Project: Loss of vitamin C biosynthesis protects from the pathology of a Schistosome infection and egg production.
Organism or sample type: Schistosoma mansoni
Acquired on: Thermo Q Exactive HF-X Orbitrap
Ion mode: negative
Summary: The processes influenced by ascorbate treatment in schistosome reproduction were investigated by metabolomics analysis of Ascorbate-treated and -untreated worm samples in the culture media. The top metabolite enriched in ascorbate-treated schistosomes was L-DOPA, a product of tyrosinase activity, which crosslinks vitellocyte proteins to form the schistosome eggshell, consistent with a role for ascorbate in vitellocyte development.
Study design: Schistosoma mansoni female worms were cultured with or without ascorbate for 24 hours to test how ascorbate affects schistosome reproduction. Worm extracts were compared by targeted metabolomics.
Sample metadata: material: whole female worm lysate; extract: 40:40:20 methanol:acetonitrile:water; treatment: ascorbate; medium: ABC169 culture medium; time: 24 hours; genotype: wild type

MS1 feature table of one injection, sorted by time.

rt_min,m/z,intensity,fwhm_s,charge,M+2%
2.77,217.108,5.0e5,7,-,-
2.77,213.054,5.0e5,5,-,-
2.77,161.061,4.9e5,3,-,-
2.77,93.035,4.9e5,5,-,-
2.77,211.098,4.8e5,7,-,-
2.77,227.093,4.6e5,9,-,-
2.77,197.082,4.5e5,6,-,-
2.77,209.082,4.5e5,5,-,-
2.77,494.325,4.2e5,6,-,-
2.77,534.356,4.1e5,8,-,-
2.77,97.066,3.9e5,22,-,-
2.77,110.025,3.5e5,11,-,-
2.77,213.077,3.4e5,5,-,-
2.77,189.113,3.2e5,10,-,-
2.77,125.061,3.0e5,6,-,-
2.77,366.081,2.9e5,5,-,-
2.77,125.024,2.6e5,24,-,-
2.79,386.146,2.4e6,6,1,-
2.79,861.551,2.2e6,5,1,-
2.79,478.294,2.0e6,6,-,-
2.79,107.050,1.8e6,6,-,-
2.79,131.071,1.6e6,26,-,-
2.79,135.049,1.6e6,3,-,-
2.79,883.535,1.4e6,5,1,-
2.79,863.567,1.4e6,5,1,-
2.79,630.378,1.2e6,6,1,-
2.79,450.299,1.0e6,5,-,-
2.79,658.410,9.9e5,5,1,-
2.79,134.036,9.9e5,8,-,-
2.79,526.294,9.3e5,5,-,-
2.79,504.310,8.8e5,5,-,-
2.79,500.279,8.5e5,5,-,-
2.79,159.030,7.6e5,6,-,-
2.79,466.330,7.4e5,5,-,-
2.79,497.168,7.4e5,5,-,-
2.79,422.268,5.4e5,3,-,-
2.79,299.114,5.0e5,6,-,-
2.79,98.396,4.6e5,5,-,-
2.79,157.051,4.5e5,42,-,-
2.79,408.252,3.9e5,6,-,-
